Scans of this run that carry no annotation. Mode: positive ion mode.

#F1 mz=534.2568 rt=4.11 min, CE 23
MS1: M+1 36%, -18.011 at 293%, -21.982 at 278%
80.9908;4
148.8759;5
184.0730;6
198.1141;5
209.7757;4
216.7947;4
220.1585;4
225.9253;5
492.1628;5
534.2566;100

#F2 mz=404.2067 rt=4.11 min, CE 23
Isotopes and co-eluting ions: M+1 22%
107.8433;83
151.0558;92
197.9544;83
209.0443;80
281.7368;100
308.3526;93

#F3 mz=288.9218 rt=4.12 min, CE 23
76.9401;44
90.9767;100
228.9677;85

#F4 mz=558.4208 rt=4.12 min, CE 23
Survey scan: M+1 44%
69.9934;81
97.9065;80
98.0462;79
157.8251;83
168.0788;81
200.8077;100
228.9711;98
364.7516;95
424.1680;85
458.3966;85

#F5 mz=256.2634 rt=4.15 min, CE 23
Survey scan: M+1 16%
202.0782;1
256.2634;100

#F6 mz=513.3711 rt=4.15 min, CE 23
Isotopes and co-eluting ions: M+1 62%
184.0731;100
353.4276;7
357.2786;8
369.8550;8
407.0196;8
441.6872;9
470.2354;21
513.3688;15

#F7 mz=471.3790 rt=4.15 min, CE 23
81.3680;100
100.3999;88
108.2730;87
111.7443;85
125.4517;87
163.5297;85
181.4742;85
247.5412;92
338.2397;96
394.5005;96

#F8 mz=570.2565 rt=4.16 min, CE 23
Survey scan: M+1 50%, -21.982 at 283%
131.9983;2
167.9789;2
184.0734;6
202.0780;13
203.0817;3
339.0803;2
371.2264;3
438.9355;2
509.2033;7
570.2557;100

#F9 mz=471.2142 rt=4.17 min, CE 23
61.0152;8
89.9609;8
112.8624;7
173.1930;8
196.9140;10
263.0026;8
340.8275;8
471.2114;100

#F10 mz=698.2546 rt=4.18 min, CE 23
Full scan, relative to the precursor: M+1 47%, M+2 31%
76.0175;57
88.9781;75
258.8510;67
263.0348;59
295.1026;100

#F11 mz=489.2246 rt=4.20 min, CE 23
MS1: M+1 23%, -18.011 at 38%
53.9856;2
164.0083;4
202.0895;5
261.2680;2
400.9831;4
418.9937;4
446.2361;9
468.4321;2
489.2253;100

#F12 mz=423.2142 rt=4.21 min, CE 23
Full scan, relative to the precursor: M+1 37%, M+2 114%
202.0896;6
259.7770;3
423.2140;100

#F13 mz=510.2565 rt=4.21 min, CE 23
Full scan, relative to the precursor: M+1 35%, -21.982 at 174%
68.0069;4
88.9539;4
184.0732;27
330.1920;3
445.1990;4
486.5634;4
510.2573;100

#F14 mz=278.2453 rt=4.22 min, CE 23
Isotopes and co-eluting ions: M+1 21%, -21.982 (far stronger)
94.9936;19
104.1173;19
107.0591;20
168.9196;20
222.9157;23
258.1758;19
278.2457;100

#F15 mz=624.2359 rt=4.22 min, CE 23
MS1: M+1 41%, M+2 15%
184.0731;100
283.2885;20
305.7733;19
334.2891;20
375.0345;22
545.8417;29

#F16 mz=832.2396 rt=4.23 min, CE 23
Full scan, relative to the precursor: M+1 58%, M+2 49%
202.0893;17
221.0851;22
225.0441;11
239.0962;12
281.0507;15
299.0623;25
355.0695;100
429.0883;24
596.7751;9
717.0438;9

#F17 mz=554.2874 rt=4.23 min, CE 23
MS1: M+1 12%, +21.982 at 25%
78.9574;20
201.7909;25
228.9656;37
328.4058;20
378.0247;20
407.1003;23
413.2703;100

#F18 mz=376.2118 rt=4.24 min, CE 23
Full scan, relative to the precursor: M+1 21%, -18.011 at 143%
57.0727;85
68.0541;68
77.0531;100
117.9729;84
161.1184;84
231.9681;90
262.9788;76

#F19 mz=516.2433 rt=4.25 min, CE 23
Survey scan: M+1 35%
109.1215;2
195.8316;3
216.9019;2
228.9660;5
337.7014;3
380.8955;3
492.2214;3
516.2429;100

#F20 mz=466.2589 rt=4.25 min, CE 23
52.0824;33
74.8797;30
85.1016;37
123.8460;33
284.7770;31
325.2738;100
405.8390;35
464.2617;33

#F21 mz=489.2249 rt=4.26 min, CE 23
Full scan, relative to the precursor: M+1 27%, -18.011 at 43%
84.9376;26
95.9919;23
99.8650;27
202.0894;54
349.2735;100
485.9116;25

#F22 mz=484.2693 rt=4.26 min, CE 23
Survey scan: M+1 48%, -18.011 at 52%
53.0303;10
88.0356;12
281.7096;12
314.8863;12
414.5065;14
467.3575;14
484.2744;100

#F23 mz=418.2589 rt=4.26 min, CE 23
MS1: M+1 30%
64.1295;86
76.2370;82
158.1387;73
174.6762;78
228.9697;100
238.9118;80

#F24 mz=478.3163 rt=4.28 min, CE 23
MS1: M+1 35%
198.9500;46
202.0895;100
332.3651;50
401.6774;53
470.3531;49

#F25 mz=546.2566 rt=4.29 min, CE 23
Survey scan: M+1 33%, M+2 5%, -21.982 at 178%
62.0170;1
96.1260;1
134.0760;1
167.9796;3
185.9675;1
228.9666;1
288.8365;1
482.9105;1
485.2027;3
546.2560;100

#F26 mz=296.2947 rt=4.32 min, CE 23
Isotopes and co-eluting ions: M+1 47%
72.9600;6
192.9924;5
224.7408;5
246.7588;5
296.2946;100

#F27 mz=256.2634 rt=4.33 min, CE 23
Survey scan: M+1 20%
256.2631;100

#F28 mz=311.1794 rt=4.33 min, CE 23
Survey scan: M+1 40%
91.0565;100
110.8479;92
158.0949;76
229.1117;87

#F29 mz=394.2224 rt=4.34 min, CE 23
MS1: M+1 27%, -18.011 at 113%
52.0234;85
62.0899;87
67.9312;92
83.9874;81
294.3182;86
321.3086;81
331.8926;100

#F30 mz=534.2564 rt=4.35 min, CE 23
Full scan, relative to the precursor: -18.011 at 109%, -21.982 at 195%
167.9802;3
188.0977;3
411.1491;3
534.2557;100

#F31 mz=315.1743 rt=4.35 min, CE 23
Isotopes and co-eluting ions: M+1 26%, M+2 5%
69.8820;79
128.9732;81
161.0242;72
194.2158;89
228.9630;100
237.8103;78

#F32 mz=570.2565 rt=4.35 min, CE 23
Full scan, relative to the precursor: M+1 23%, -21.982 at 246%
78.9231;3
81.9816;3
94.8650;2
133.0861;5
140.0162;2
177.1120;5
184.0735;21
371.2274;6
509.2060;3
570.2558;100

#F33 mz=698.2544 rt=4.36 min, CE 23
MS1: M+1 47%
74.9510;99
114.8809;81
181.9814;92
230.1343;93
291.1306;86
295.1035;100
330.1058;84
541.2866;84

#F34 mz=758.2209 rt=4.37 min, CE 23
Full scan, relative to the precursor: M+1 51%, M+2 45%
221.0849;26
239.0957;16
281.0511;53
299.0615;100
341.0185;16
355.0699;51
359.0289;41
415.0359;52
429.0888;73
503.1080;63

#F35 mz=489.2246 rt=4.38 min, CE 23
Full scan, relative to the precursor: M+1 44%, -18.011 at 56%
164.0082;3
186.1336;3
192.1477;3
195.9289;2
293.9875;3
392.0003;3
418.9926;3
446.2386;6
474.1382;3
489.2253;100

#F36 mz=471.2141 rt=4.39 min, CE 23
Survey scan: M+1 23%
100.9287;5
107.0326;5
108.0104;5
281.9940;5
319.7001;5
381.3498;6
418.1746;5
462.7971;6
471.2140;100

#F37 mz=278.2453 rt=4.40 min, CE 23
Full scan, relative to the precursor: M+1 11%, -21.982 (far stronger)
55.9266;11
137.9912;12
278.2452;100

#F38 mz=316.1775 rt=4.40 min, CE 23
60.0444;36
111.8948;11
121.1646;11
230.0497;11
298.3102;100

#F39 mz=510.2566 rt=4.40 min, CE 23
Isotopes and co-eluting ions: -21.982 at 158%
63.9660;4
145.0684;3
149.8789;3
165.1815;3
184.0733;13
202.0883;5
302.0395;3
449.2033;3
473.0221;3
510.2565;100

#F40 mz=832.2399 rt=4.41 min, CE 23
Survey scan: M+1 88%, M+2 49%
123.9182;9
221.0855;12
228.9703;12
239.0950;24
281.0514;15
299.0627;25
355.0697;100
359.0286;20
429.0892;17
599.0179;9

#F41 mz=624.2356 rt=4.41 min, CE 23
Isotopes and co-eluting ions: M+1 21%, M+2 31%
162.1588;14
184.0735;100
185.0769;14
228.9655;20
238.8413;16
305.1922;12
317.1579;15
394.7552;13
440.3548;18

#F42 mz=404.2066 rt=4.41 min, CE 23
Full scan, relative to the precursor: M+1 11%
66.9096;100
68.8996;98
123.0406;96
133.1335;100
228.9682;95
399.9896;95

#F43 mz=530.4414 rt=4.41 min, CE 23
103.0391;51
160.7994;19
389.2692;70
389.2981;28
471.2469;100

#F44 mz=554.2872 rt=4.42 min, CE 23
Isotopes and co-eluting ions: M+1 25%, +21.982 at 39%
71.9271;20
203.0834;14
228.9582;15
394.7258;14
413.2681;100
464.3777;16
505.5532;15

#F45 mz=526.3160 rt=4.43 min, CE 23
66.0247;16
89.0684;17
133.0856;21
164.0083;34
242.0681;18
294.1331;18
327.2014;52
385.2723;100
483.2456;64
509.4017;26

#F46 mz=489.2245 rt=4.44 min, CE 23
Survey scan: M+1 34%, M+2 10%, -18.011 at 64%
59.6774;56
86.3503;54
88.4503;68
93.9613;61
102.1827;54
196.0932;67
349.2744;100

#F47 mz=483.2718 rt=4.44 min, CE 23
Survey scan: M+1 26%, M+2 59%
110.9282;3
111.8516;3
214.2697;3
228.9633;4
314.1587;3
483.2715;100

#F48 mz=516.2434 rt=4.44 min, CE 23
92.9053;3
124.0455;3
164.0086;6
323.9141;3
353.2685;3
375.2500;4
473.2267;9
516.2419;100

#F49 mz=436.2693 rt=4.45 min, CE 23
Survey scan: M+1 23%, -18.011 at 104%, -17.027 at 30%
52.2028;60
52.3607;56
56.4727;65
80.6943;63
83.6769;68
83.7356;55
207.7659;69
228.9707;100
354.2117;63

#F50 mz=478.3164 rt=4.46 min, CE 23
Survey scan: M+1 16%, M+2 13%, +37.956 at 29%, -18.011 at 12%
53.3042;90
61.7572;81
72.3266;75
76.2375;81
121.1806;100
159.0931;90
161.6097;79
228.9648;96
420.6236;78

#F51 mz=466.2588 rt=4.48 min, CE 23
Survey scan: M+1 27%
66.0032;60
141.0354;57
207.9741;54
228.9663;100
285.1869;54
325.2739;95

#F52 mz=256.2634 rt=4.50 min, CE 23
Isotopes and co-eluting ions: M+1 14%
256.2631;100

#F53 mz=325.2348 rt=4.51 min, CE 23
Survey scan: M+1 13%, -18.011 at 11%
314.8395;3
325.2352;100

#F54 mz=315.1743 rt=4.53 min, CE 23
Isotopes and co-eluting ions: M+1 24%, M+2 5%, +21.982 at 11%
51.9734;45
87.8676;47
91.0995;41
196.9239;46
202.0895;100
298.1895;50
310.9195;57

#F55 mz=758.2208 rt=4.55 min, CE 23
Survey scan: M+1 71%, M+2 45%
149.0450;15
221.0847;21
281.0516;50
299.0618;100
341.0183;15
355.0695;43
359.0282;31
415.0360;45
429.0884;69
503.1069;64

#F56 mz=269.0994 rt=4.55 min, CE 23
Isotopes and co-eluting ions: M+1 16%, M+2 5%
269.0992;100

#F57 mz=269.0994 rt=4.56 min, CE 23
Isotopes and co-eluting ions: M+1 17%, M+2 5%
84.9328;19
112.8632;19
114.0127;22
228.9697;28
269.0983;100

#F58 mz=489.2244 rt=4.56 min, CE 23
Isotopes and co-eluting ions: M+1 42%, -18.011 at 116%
58.0043;3
106.9893;2
108.1204;2
143.8542;2
185.1749;2
212.1324;3
289.9218;3
435.0848;3
479.7608;3
489.2250;100

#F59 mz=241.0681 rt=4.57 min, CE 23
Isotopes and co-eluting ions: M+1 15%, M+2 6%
60.0780;12
63.0294;11
63.9767;10
241.0682;100

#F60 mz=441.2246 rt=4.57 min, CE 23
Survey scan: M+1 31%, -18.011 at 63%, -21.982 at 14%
129.8994;2
160.9764;2
188.1391;1
202.0895;3
441.2243;100

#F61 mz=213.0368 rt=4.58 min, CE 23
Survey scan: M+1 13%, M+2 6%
58.9819;80
119.9835;60
213.0371;100

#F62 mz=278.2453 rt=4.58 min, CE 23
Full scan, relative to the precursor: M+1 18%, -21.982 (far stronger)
72.9613;13
77.0398;12
103.0091;14
118.8951;11
278.2454;100

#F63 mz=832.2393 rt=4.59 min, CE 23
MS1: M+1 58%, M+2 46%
218.8159;9
221.0852;12
239.0947;10
281.0511;13
299.0625;29
355.0693;100
359.0273;10
415.0371;12
429.0897;21
503.1098;9

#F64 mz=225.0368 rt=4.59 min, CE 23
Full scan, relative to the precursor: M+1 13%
128.8837;100
136.9263;86
141.1237;87
162.0461;90

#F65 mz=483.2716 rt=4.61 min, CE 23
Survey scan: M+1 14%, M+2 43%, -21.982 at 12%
97.8782;59
121.1263;76
133.0858;100
228.9619;80
274.2931;79

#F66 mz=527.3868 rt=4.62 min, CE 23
164.0085;12
184.0734;100
202.0895;6
348.8786;5
484.2509;40
509.3761;4
527.3862;17

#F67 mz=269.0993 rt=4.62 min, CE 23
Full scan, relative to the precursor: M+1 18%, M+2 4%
57.3771;100
64.4036;88
79.7801;84
200.7756;98

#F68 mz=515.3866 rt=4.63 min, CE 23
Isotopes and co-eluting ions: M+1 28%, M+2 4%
184.0733;100
515.3864;17

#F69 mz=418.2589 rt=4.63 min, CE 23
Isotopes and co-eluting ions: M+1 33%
53.9065;87
127.1182;71
131.0966;78
182.2175;85
200.8506;69
214.0480;70
228.9699;100
229.0575;77
308.3441;72
363.1701;69

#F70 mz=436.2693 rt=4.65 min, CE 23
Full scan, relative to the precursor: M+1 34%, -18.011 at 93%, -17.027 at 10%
108.0682;94
118.1173;87
186.0247;100
320.8982;85
323.0069;88

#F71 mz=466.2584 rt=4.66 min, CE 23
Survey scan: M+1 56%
116.8571;57
202.0895;100
228.9693;70
355.4273;49
409.2235;51
434.0292;57

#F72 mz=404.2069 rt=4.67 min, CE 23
87.9820;100
113.0194;82
238.8936;81
261.3098;81

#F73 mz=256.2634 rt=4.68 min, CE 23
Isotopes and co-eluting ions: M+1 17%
256.2631;100

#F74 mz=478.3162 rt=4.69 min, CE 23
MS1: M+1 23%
52.0640;44
146.9821;100
191.9858;50
332.3217;68
476.0337;47

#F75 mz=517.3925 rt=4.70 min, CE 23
184.0733;100
185.0769;34
186.0777;22
366.1141;4
415.2788;4
499.3838;5
517.3920;25

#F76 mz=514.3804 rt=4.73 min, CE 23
184.0733;100
514.3820;6

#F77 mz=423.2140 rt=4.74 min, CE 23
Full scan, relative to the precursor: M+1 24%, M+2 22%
51.0775;2
220.7614;2
224.0745;2
423.2139;100

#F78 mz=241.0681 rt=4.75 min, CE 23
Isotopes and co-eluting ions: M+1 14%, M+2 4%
134.0926;13
134.1124;12
241.0682;100

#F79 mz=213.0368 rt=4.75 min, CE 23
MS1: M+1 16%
68.9551;88
88.0207;93
88.0756;96
161.8203;100

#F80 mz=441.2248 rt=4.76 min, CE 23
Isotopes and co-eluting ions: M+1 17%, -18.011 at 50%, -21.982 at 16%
96.0996;2
165.1116;1
172.2176;1
174.2238;1
228.9647;2
243.7633;1
375.8365;1
382.0941;1
432.4906;1
441.2245;100

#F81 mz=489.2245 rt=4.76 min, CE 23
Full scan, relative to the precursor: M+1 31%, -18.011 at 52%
58.9609;2
72.0255;2
103.9738;2
166.9479;2
202.0893;5
260.1521;6
416.3835;2
489.2251;100

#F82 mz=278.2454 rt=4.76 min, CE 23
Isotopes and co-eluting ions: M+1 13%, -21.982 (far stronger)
84.0231;13
175.8297;11
228.9633;16
278.2452;100

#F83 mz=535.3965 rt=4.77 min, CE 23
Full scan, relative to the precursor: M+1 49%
84.0960;2
184.0731;3
204.7697;2
209.1166;4
228.1584;2
254.3154;2
325.7635;2
535.3963;100

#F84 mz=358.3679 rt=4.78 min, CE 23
170.9208;2
358.3676;100

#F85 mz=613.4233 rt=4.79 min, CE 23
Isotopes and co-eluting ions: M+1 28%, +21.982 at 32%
184.0734;100
356.0706;6
357.0688;6
358.0688;4
613.4229;59

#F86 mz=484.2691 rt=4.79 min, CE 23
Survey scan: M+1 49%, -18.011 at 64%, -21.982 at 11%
62.9730;10
104.0744;9
133.0860;11
219.2053;10
228.9615;13
236.1360;11
324.9535;10
397.0482;10
428.8199;9
484.2750;100

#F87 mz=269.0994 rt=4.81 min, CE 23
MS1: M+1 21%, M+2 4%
269.0991;100
269.2472;1

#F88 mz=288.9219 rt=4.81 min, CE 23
170.8911;42
192.9821;37
193.2092;38
202.0894;72
220.9350;50
256.2638;100
257.1992;38

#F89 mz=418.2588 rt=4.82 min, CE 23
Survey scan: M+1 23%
77.0825;50
134.0524;65
167.0190;54
171.1655;52
198.1098;56
228.9691;100
247.9809;59

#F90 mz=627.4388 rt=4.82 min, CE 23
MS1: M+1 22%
184.0733;100
627.4380;59

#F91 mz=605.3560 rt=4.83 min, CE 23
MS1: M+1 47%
89.8772;10
101.0292;10
104.1072;25
184.0740;11
202.0894;14
221.8405;9
267.1127;25
478.2968;16
537.3682;100

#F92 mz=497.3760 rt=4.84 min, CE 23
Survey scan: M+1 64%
86.0965;1
184.0732;1
438.3017;2
497.3760;100

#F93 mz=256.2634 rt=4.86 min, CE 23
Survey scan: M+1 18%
256.2632;100

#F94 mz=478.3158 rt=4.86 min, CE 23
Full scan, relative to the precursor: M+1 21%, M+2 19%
102.9743;24
136.1725;27
146.9818;100
195.9612;26
300.9919;21
332.3209;42
411.1276;25

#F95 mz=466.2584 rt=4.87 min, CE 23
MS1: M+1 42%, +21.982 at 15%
56.0032;96
369.1514;82
375.2919;100
417.9801;90

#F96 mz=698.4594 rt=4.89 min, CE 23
104.1071;10
184.0735;100
239.0952;9
369.1236;9
371.0897;8
515.3698;13
621.4365;10
639.3654;16
649.9124;7
664.4521;40

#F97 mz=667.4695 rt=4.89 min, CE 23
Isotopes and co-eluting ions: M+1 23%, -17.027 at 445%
184.0734;100
667.4726;37

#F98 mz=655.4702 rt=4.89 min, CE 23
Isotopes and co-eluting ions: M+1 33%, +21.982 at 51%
92.0205;5
147.9954;4
184.0732;100
228.9686;5
288.1541;4
335.3268;4
519.2598;7
655.4691;55

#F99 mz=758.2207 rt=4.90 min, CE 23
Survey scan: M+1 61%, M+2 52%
221.0847;13
225.0435;14
239.0947;20
281.0509;31
299.0615;100
355.0696;36
359.0283;29
415.0366;39
429.0884;53
503.1076;49

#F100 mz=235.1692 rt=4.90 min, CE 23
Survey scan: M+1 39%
108.9158;1
135.0805;2
159.0091;1
228.9584;1
228.9708;1
235.1692;100

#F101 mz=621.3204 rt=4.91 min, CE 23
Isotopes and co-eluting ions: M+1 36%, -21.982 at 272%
86.0967;5
184.0739;15
228.9677;9
267.1129;38
290.0081;8
514.2557;8
518.2209;100
553.3297;6
574.3112;8
621.3207;62

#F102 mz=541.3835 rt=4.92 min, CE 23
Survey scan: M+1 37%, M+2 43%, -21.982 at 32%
86.0966;3
130.1743;3
184.0735;4
195.7643;2
228.9707;3
271.1269;6
289.1377;18
412.8968;3
469.3995;3
541.3827;100

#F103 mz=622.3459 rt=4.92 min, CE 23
104.1070;5
184.0733;100
267.1125;4
519.2251;14
537.3669;12

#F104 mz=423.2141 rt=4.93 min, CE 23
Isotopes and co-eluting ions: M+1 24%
65.0350;2
90.9389;2
98.9401;2
178.8932;2
210.1266;2
228.9644;8
308.2716;2
375.8712;2
423.2141;100

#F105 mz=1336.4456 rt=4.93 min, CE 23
140.0710;65
222.7775;71
228.9670;73
251.1700;74
535.6596;68
710.6066;74
817.1249;65
889.2183;75
1062.5225;88
1111.9091;100

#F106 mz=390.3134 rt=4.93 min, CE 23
71.1312;100
103.6993;84
147.8863;96
159.6103;95
161.8710;90
285.4124;88

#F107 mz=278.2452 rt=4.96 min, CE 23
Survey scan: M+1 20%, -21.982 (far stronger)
161.1679;5
257.3045;5
278.2451;100

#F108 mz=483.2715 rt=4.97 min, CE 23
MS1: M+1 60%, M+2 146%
70.9984;77
86.0792;77
89.0327;75
133.0859;100
214.9813;80
216.1522;85
244.2545;94
328.7159;81
335.1263;92
336.0381;96

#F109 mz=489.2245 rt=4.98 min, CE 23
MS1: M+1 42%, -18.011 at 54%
54.9343;2
83.9685;2
95.1291;2
228.9673;3
274.9960;2
376.6945;2
400.9849;3
418.9967;3
463.4732;2
489.2252;100

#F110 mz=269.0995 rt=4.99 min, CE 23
58.0432;1
63.0892;1
68.9619;1
87.8795;1
228.9635;1
240.7493;1
269.0993;100

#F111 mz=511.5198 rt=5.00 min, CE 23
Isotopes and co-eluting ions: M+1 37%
67.0998;17
104.1069;72
105.1104;18
184.0734;100
185.0779;22
202.0894;30
282.7686;16
410.4479;16
413.3023;21
493.3497;33

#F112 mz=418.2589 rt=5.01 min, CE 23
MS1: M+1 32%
60.9530;66
131.0910;73
139.8638;63
144.0234;84
174.1468;63
224.7911;74
363.1721;100
381.0017;70

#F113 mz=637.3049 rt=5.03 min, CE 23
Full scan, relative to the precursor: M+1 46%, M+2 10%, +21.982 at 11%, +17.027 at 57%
525.1794;11
581.2419;100
637.3042;77

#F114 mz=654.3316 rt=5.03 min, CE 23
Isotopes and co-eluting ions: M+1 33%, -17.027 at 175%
121.0627;5
177.2019;5
184.0734;100
185.0772;11
202.0895;8
228.9626;7

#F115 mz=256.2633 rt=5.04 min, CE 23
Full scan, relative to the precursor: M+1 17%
256.2632;100

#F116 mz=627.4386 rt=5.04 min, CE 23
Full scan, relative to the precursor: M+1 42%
75.0960;6
75.8818;6
78.9935;6
113.8909;6
121.1233;6
170.0705;7
184.0732;100
264.3197;6
627.4387;47

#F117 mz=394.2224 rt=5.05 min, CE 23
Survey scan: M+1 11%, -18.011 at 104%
53.9937;88
71.0627;77
236.8541;80
289.0425;100
340.7662;85
369.2283;78
391.2883;82

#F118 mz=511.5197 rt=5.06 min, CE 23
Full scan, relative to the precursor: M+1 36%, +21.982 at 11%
58.0542;71
228.9698;100
273.7363;87
306.9709;79
447.3838;72
465.2335;71

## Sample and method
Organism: Homo sapiens
Acquired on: Thermo Orbitrap Exploris 240
Treatment: mock infection
Strain: HFF-hTERT fibroblasts
Time: 72 hours post infection
Material: cultured fibroblast cells
Sample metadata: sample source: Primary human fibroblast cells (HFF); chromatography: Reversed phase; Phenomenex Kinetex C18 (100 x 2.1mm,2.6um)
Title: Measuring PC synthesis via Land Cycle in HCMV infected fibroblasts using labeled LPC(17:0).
